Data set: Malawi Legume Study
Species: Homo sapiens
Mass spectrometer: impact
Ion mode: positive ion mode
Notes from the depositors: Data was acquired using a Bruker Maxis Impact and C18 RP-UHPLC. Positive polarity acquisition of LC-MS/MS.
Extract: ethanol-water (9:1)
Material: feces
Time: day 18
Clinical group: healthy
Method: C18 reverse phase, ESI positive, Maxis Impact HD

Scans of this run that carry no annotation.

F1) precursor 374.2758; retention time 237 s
119.0849	5
147.1177	5
149.1304	5
159.1112	6
171.1187	5
187.1558	5
211.1500	6
241.1933	6
288.9947	5
313.2092	5
355.2633	100
356.2134	6
356.2681	24
374.2711	11

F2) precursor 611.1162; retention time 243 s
80.0541	23
87.0421	14
89.0610	52
102.0674	34
133.0852	100
166.0907	20
177.1117	82
221.1355	15
228.8698	14
236.1232	14
243.1550	16
545.1799	14
557.5651	13
611.1083	14

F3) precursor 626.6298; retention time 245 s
89.0590	22
133.0862	20
144.0773	7
155.0982	6
210.1173	12
245.9372	8
254.1452	6
267.9371	8
283.9534	6
289.9296	6
311.9407	6
541.0181	10
623.0338	100
624.0352	44

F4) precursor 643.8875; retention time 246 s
87.0451	22
89.0583	38
102.0681	57
117.0950	19
133.0854	100
144.0801	20
146.0935	66
155.0979	42
177.1106	79
190.1156	29
199.1302	38
221.1409	68
232.1375	18
243.1559	59

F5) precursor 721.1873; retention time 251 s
80.0543	30
89.0591	71
102.0672	21
124.0789	26
133.0863	100
146.0989	25
155.0999	18
168.1083	18
177.1142	95
190.1134	16
199.1275	62
221.1421	37
243.0873	16
243.1534	50

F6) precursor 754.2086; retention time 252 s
87.0469	19
89.0595	78
102.0686	18
117.0908	30
124.0809	30
133.0849	100
146.0942	19
155.0989	25
177.1107	87
199.1241	27
221.1395	42
243.1504	36
265.1641	68
752.6846	20

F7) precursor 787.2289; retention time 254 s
80.0546	16
87.0386	20
89.0594	96
102.0665	16
117.0892	16
133.0838	100
146.0940	22
168.1037	24
177.1121	73
212.1351	13
221.1390	15
234.1493	15
243.1507	40
256.1563	21

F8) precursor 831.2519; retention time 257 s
87.0462	19
89.0591	68
124.0794	22
131.0698	28
133.0852	100
157.0839	13
177.1124	22
199.1249	20
200.1202	9
221.1343	25
265.1651	11
301.1799	11
415.2536	14
829.5036	13

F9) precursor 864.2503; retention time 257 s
89.0577	82
124.0778	17
133.0855	100
144.0764	36
155.0979	25
166.0905	16
177.1123	41
188.1044	14
221.1365	18
243.1526	28
309.1847	20
861.5023	15
862.0108	18
862.7344	25

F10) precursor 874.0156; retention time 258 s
87.0446	38
89.0583	46
90.0634	23
102.0671	36
133.0861	94
155.1002	27
161.1164	25
166.0588	19
168.1060	33
177.1129	100
212.1371	24
221.1386	47
243.1526	47
265.1671	20

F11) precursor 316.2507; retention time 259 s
75.9469	9
85.0280	33
144.0927	12
149.0372	7
149.0591	31
150.0601	11
173.1311	6
243.1863	9
271.2062	6
287.0223	7
291.9861	8
296.0639	8
313.1482	7
316.2517	100

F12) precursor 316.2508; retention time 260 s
85.0281	45
105.0365	22
149.0396	9
149.0654	61
150.0627	15
156.1527	9
187.9891	8
204.1181	10
228.0920	9
238.9335	12
255.1355	9
257.1848	13
268.9755	10
316.2536	100

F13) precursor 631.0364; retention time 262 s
80.0524	18
87.0420	17
89.0580	82
102.0662	31
124.0785	44
133.0832	100
146.0908	42
155.0963	30
166.0852	12
168.1035	20
177.1086	69
199.1227	24
221.1332	33
243.1458	11

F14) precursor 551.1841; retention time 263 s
80.0526	34
87.0421	14
89.0580	98
102.0652	49
115.0716	9
124.0784	38
133.0836	100
146.0910	44
155.0966	28
166.0849	9
168.1052	21
177.1075	55
210.1100	8
221.1338	22

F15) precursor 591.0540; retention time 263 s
80.0540	24
87.0425	18
89.0582	67
102.0648	31
124.0782	50
133.0840	100
144.0733	27
146.0906	29
155.0976	22
166.0867	23
168.1049	19
177.1091	56
188.0991	23
221.1351	28

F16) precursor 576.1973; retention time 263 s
80.0534	22
87.0428	11
89.0582	78
102.0660	38
124.0785	53
133.0832	100
144.0731	13
146.0916	26
155.0969	25
166.0870	20
168.1040	21
177.1092	54
199.1220	15
221.1358	28

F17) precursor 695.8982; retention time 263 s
87.0424	21
89.0583	100
117.0903	21
124.0791	21
131.0687	18
133.0827	70
146.0934	24
166.0872	47
168.1042	18
177.1113	42
221.1363	36
265.1614	22
693.8844	21
694.0410	23

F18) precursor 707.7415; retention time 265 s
80.0558	18
89.0607	55
117.0902	16
124.0790	15
133.0866	100
144.0800	17
146.0926	30
155.0980	17
168.1078	16
177.1118	49
199.1238	16
221.1396	18
243.1545	18
265.1682	18

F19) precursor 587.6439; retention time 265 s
80.0545	40
87.0428	17
89.0588	100
102.0688	71
117.0898	18
124.0792	43
133.0865	99
144.0785	17
146.0938	30
155.0955	20
177.1087	45
199.1271	17
221.1394	36
343.1652	17

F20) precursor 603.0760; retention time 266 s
80.0551	32
89.0583	78
102.0665	44
124.0825	30
133.0866	100
146.0930	29
155.0968	30
166.0895	17
177.1116	72
188.1028	22
190.1210	15
199.1287	15
221.1390	20
299.1347	25

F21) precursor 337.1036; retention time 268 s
166.0889	5
170.8990	6
220.0805	5
259.0855	5
272.9374	6
273.0019	6
297.1511	11
298.1669	7
306.1682	7
310.0855	5
328.8459	6
331.2240	5
335.1004	8
337.1000	100

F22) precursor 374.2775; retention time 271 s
119.0845	5
147.1168	6
185.1323	5
213.1622	6
239.1822	6
247.1710	7
254.2060	8
261.1839	7
273.1852	6
337.2517	7
355.2641	100
356.2665	42
372.2654	6
374.2805	23

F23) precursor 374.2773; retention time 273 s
145.1009	5
159.1170	6
185.1321	4
199.1482	5
213.1628	6
227.1793	4
239.1793	10
245.1534	7
254.2034	6
337.2534	5
355.2635	100
356.2667	29
357.2699	4
374.2772	9

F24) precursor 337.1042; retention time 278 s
84.9587	7
91.0553	6
141.9990	8
169.0608	7
200.0327	6
222.9004	6
252.9969	9
265.0907	10
296.9040	7
302.9386	7
317.1438	6
335.2149	9
335.2440	10
337.1056	100

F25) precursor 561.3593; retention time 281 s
102.0685	10
124.0792	10
168.1045	10
315.1499	11
333.1496	13
346.0273	10
398.9967	11
426.9076	12
471.8637	14
481.8567	11
487.9702	11
543.0618	11
558.7568	12
561.3648	100

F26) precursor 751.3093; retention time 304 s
117.9972	8
138.9139	8
204.0852	10
299.1390	10
323.0743	10
326.9919	8
370.0783	8
437.1489	18
437.1915	100
438.1936	24
453.1269	8
648.8869	11
678.9912	10
745.7845	8

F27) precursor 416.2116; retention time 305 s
81.0343	5
99.0464	5
119.0852	100
120.0879	12
129.0562	8
135.0770	11
231.0560	5
310.9225	5
330.1579	7
332.2155	6
358.6890	6
374.9856	6
391.1477	5
396.2255	5

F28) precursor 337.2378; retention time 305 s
165.9683	70
184.0707	63
185.0301	63
185.0973	50
186.9121	54
239.0596	48
244.0322	65
271.1455	100
296.1626	67
304.9265	48
310.9094	50
330.9802	46
331.1893	46
333.1861	57

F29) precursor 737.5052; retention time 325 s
104.1124	4
177.1086	3
211.0390	4
255.1139	3
286.2445	3
323.8734	4
381.1079	3
427.2538	3
461.5480	3
528.2462	4
569.0002	4
619.7631	3
735.1188	3
737.5020	100

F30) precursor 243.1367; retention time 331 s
112.0508	8
140.9968	8
147.0802	8
158.8911	7
173.0142	8
197.0049	6
197.1337	8
213.9756	7
224.1377	8
238.0379	7
243.1365	100

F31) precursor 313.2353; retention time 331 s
140.1148	9
149.0576	23
152.9923	6
181.0129	7
212.8441	8
216.0915	8
243.9966	7
247.2449	6
254.1252	8
254.1494	8
263.0087	7
267.9864	9
290.9558	7
313.2347	100

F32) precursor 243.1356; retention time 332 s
85.1009	4
95.0788	4
150.8969	5
157.0279	6
179.1054	4
195.9260	3
197.1238	4
199.0309	3
205.0110	4
207.1075	5
208.9824	5
209.9257	4
243.1361	100

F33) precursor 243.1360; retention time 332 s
114.0662	4
116.0700	4
160.0327	6
162.1127	7
175.0737	5
191.0239	4
193.0392	11
210.0639	8
223.0185	6
243.1356	100

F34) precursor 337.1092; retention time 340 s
141.9522	7
179.0290	7
192.9967	7
226.0307	8
246.9304	6
258.0375	5
272.9155	10
274.9856	6
275.1379	6
285.1308	6
301.0928	5
335.1824	11
335.2325	6
337.1049	100

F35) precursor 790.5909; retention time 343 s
117.0889	76
184.0744	100
190.1227	66
250.8942	59
299.1405	59
358.1357	85
408.1112	59
480.3379	63
541.3922	59
555.8151	66
558.9868	61
562.7057	76
732.7592	61
788.6490	63

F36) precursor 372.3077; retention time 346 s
85.0279	13
95.0802	7
175.1054	10
182.9621	8
199.0272	11
211.2156	8
212.9205	9
289.0667	8
310.6737	10
314.2565	8
338.0042	7
339.0048	9
370.3100	9
372.3090	100

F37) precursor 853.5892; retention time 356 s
229.9801	3
241.1081	3
242.1079	3
251.1610	2
308.7989	2
433.2093	2
518.3269	4
544.8886	3
722.1475	2
762.9431	3
810.1939	3
813.2067	3
843.7187	2
853.5843	100

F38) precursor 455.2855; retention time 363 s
135.1188	7
216.0709	6
282.2795	11
285.2397	6
313.0656	8
313.2257	13
313.2754	100
314.2816	26
315.2827	10
364.2705	6
366.4270	6
393.2374	19
436.2820	15
437.2874	11

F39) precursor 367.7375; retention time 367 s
167.0470	11
184.0732	19
198.9674	7
257.1444	23
258.0403	6
268.1507	7
275.1528	100
277.1532	68
286.1627	28
293.1638	20
297.1682	13
298.1642	10
303.1461	13
331.2161	9

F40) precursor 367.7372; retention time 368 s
149.0120	13
167.0443	18
180.9562	16
184.0718	34
257.1451	32
268.1507	13
275.1559	100
276.1603	22
277.1549	67
286.1566	26
293.1637	20
298.1720	13
303.1478	11
331.2173	17

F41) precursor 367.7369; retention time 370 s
104.1068	43
131.0022	73
154.9478	41
158.0375	41
180.9579	63
184.0739	69
257.1498	73
275.1537	100
277.1539	95
287.1663	41
295.1620	41
297.1690	47
331.2158	62
357.6737	44

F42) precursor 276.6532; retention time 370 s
91.0529	43
104.1065	71
118.9226	43
136.9298	52
139.0278	43
147.9750	50
149.0278	100
161.0149	41
169.9296	52
171.9442	41
224.1027	45
261.9517	75
274.2672	50
275.1440	100

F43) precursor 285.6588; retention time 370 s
75.0675	48
85.0677	49
112.9949	45
129.0130	55
131.9027	69
149.0105	80
181.9704	46
183.1135	45
184.0753	100
190.9682	46
196.0024	40
198.9667	55
239.2330	48
275.1535	58

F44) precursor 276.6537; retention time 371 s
95.0851	92
104.1070	68
111.1138	78
154.9444	86
172.9493	84
181.0191	70
184.0754	100
216.9806	76
223.1304	70
228.9383	81
258.0361	76
265.2037	70
268.2549	65
270.9893	81

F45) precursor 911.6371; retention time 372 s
104.1066	12
146.0912	3
197.0823	4
437.1968	6
473.2694	3
518.3235	8
524.0086	4
572.2914	3
577.2908	3
680.6273	6
762.9788	5
853.5372	4
907.6981	5
911.6320	100

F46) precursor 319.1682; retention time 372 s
84.0456	8
86.0926	11
131.9713	8
152.0442	10
162.9486	7
195.0245	7
199.9436	11
237.9948	8
277.1522	17
293.1700	11
295.1436	8
316.3723	7
317.1942	8
319.1678	100

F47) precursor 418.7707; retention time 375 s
104.1091	6
105.1094	6
112.9916	8
145.0297	7
198.9738	18
275.1527	9
277.3491	6
303.1851	11
319.1210	8
327.6742	8
357.2351	7
374.3189	6
391.7840	6
418.7717	100

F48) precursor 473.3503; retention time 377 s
85.1003	3
112.0285	16
121.0337	3
217.1273	14
223.0506	11
285.1790	3
303.1837	11
321.1967	4
322.2270	100
322.7296	49
323.2325	5
359.2096	6
377.2162	3
473.3442	3

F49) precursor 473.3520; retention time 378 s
112.0292	14
217.1274	9
223.0536	8
226.1189	4
233.1832	4
285.1704	5
303.1893	9
319.1793	4
322.2266	100
322.6933	5
322.7300	39
323.2358	7
337.1667	4
342.7122	5

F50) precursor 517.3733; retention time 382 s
104.1082	29
105.1112	5
162.9925	4
184.0700	32
186.9629	4
193.0945	5
264.2432	5
313.2821	6
362.7403	5
451.7425	5
459.2489	36
515.3193	6
515.4136	9
517.3712	100

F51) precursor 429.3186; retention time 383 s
85.0299	7
202.0763	4
237.9965	4
285.1702	6
290.2169	6
293.9738	6
303.1815	14
352.8619	4
355.1805	6
369.2095	5
387.2114	12
423.7971	5
426.3582	6
429.3190	100

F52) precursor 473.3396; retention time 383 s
117.0935	12
146.1090	8
217.1300	7
233.1850	9
262.1976	7
277.1585	6
320.7185	10
322.2292	8
322.7354	6
323.2326	14
324.1625	8
324.1929	7
332.1746	6
473.3456	100

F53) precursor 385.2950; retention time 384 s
103.0328	5
129.1051	6
130.9996	5
156.9242	6
163.1102	5
184.0731	5
206.0739	5
225.2128	6
226.9651	7
259.0549	5
303.1861	10
354.1132	6
383.2010	6
385.2922	100

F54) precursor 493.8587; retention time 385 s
86.0974	4
104.1076	37
124.9987	12
140.0739	2
184.0729	100
185.0775	3
223.0828	3
224.2318	2
258.1113	6
313.2767	5
349.2311	2
450.1141	2
478.3342	4

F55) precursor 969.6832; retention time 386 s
104.0932	8
151.1171	7
199.0375	7
218.0689	6
273.1248	6
406.2066	7
481.1565	6
544.9248	7
653.8635	6
687.1834	8
747.7464	8
805.4838	8
883.5206	6
969.6696	100

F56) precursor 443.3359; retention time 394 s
98.9867	8
160.9998	9
206.0535	11
217.0729	7
235.8359	10
275.1920	8
292.1297	13
345.1041	7
352.7030	7
357.2465	8
392.7889	9
403.2063	10
437.2242	13
443.3375	100

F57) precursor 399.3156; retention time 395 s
85.0280	15
97.0679	7
159.0710	7
207.0935	7
277.2175	9
299.1390	7
305.9758	12
316.0319	10
340.1510	8
348.1071	9
356.1242	10
379.3393	8
389.2466	9
399.3097	100

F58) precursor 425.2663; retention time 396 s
81.0659	6
85.0278	19
133.0567	8
136.0045	7
154.9454	6
154.9972	7
228.9739	7
275.1239	6
327.1432	8
361.7809	6
367.2844	8
378.9415	6
423.0525	7
425.2653	100

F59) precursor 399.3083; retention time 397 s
85.0275	11
129.0594	5
173.0272	5
184.0768	5
237.1767	4
317.1959	6
339.2532	4
341.2796	5
343.2229	4
367.6889	4
384.2538	4
388.0249	4
397.3181	6
399.3089	100

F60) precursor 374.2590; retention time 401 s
95.0881	14
97.1098	9
112.0296	19
121.0350	10
131.0014	10
149.0102	25
243.1469	26
245.2275	16
263.2366	18
337.0987	14
337.2068	47
337.2851	18
338.2292	9
374.2621	100

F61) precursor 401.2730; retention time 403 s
85.0276	5
99.1172	5
184.0745	5
201.1660	6
210.1412	5
229.1012	6
250.9728	5
337.8191	5
343.1222	5
344.1362	5
367.9593	6
399.2550	6
399.3112	100
401.2686	37

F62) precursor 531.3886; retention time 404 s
102.0390	4
121.1303	3
159.0811	3
177.1174	3
196.9461	4
239.1513	3
242.2737	3
309.2010	3
370.9450	3
397.3089	3
423.1635	3
466.1429	3
529.3863	3
531.3876	100

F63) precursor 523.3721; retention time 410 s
86.0974	5
104.1061	5
124.9998	6
184.0735	85
185.0721	6
273.1804	100
274.1849	15
275.1898	3
314.1999	3
339.2964	9
341.3086	12
520.2628	5
520.3301	3
523.3723	55

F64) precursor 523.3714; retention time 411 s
106.0499	4
184.0741	75
273.1799	100
274.1847	14
314.2166	4
333.1878	3
339.2896	6
341.3080	7
353.3048	3
407.8092	4
506.3725	4
520.2601	8
521.2950	3
523.3728	37

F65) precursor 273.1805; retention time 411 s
85.1016	4
89.0609	4
174.1562	4
177.1534	4
213.0668	5
213.2125	6
231.2287	4
257.2332	4
271.3164	5
273.1803	100

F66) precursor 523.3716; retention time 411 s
88.0401	7
124.9982	5
140.0642	5
184.0744	100
227.1094	5
273.1776	21
274.1794	6
339.2866	6
341.3071	11
342.3189	5
520.2698	12
520.3375	6
521.2578	7
523.3668	23

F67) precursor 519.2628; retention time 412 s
86.0956	8
104.1048	15
181.0708	9
184.0756	16
209.1145	8
273.1838	10
277.2110	7
313.2793	14
367.2700	8
459.2558	24
516.1600	9
517.2621	11
517.3362	9
519.2625	100

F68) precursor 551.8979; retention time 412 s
175.1324	100
187.1054	32
225.1214	40
280.1064	43
294.1932	38
313.2984	39
342.0689	36
382.1739	36
445.2847	41
530.2069	32
531.3010	38
543.3663	39
549.3685	36
550.1907	34

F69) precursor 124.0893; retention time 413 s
83.0603	11
124.0868	100

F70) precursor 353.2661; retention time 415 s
85.0310	4
135.0847	4
137.1311	3
184.0761	10
195.0594	5
216.9313	3
285.1638	4
285.8347	4
303.1852	5
331.3078	7
332.2722	5
344.1982	4
351.0721	3
353.2694	100

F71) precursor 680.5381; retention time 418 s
231.1446	4
350.2601	12
350.7598	4
353.2675	100
354.2708	14
515.3996	8
515.9003	4
516.4039	2

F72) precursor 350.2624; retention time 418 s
89.0589	6
95.0870	6
112.0293	17
121.0417	7
131.0012	9
149.0139	7
191.0203	5
223.0517	17
230.9457	7
231.1441	34
313.2061	7
313.2666	10
331.2159	35
350.2610	100

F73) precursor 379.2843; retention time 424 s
129.0460	6
140.0710	7
145.9769	5
199.0757	6
222.9900	7
264.2694	5
264.9296	4
331.1708	7
335.1182	9
350.2543	8
355.6710	6
379.2789	100

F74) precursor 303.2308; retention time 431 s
189.0712	6
221.1376	4
267.0638	5
303.2291	100

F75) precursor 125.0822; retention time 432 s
115.9641	24
117.9608	27
125.0856	100

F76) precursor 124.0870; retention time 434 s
84.0484	6
124.0872	100

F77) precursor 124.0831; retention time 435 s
81.0461	3
83.0599	3
124.0869	100

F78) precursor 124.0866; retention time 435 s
107.0580	2
124.0867	100

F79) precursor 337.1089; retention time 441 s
132.9903	8
184.0723	7
219.1318	4
251.1326	13
279.1202	7
304.8692	5
335.0968	8
335.1866	5
337.1040	100

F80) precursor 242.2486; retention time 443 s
81.0725	14
85.1002	15
99.1178	9
147.1173	8
155.0648	9
172.0864	11
181.1532	11
188.1171	8
199.0320	7
238.8239	9
242.2509	100

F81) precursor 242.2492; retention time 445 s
84.0814	5
85.1004	6
97.0927	4
109.0970	5
219.1934	6
242.2510	100

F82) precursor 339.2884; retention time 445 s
83.0859	6
95.0837	3
114.0913	3
125.1308	3
143.1081	3
157.1597	3
164.1476	4
224.0352	3
247.2147	3
319.1639	3
329.2657	3
337.1055	66
337.2754	7
339.2866	100

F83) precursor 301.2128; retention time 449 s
83.0885	1
126.1362	1
139.1465	1
240.2418	4
241.2235	1
241.2420	1
257.2479	2
258.2508	13
259.2556	2
261.2393	1
275.2701	1
276.2661	4
277.2604	1
301.2126	100

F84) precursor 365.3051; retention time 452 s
158.9625	7
169.0658	5
184.0761	4
194.0840	5
201.0057	4
285.0956	3
291.1600	3
307.2617	3
362.2986	3
363.1280	5
365.3030	100

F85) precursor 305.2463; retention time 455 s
113.0614	8
140.0652	7
149.1279	7
167.1485	5
225.0682	8
249.1356	7
303.1093	7
303.2489	7
305.2435	100

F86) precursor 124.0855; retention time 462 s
83.0607	2
107.0566	3
124.0858	100

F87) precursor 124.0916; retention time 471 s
83.0594	96
116.9706	100

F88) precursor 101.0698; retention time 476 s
83.0804	11
97.0073	11
98.0040	9
99.0088	5
101.0700	100

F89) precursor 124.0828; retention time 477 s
82.0666	91
83.0613	69
107.0626	69
115.9692	100

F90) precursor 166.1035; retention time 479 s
84.0478	32
124.0889	100
125.0830	19
149.0668	8
149.0870	17

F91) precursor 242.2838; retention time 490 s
174.0678	4
175.0295	5
184.8930	11
242.2811	100
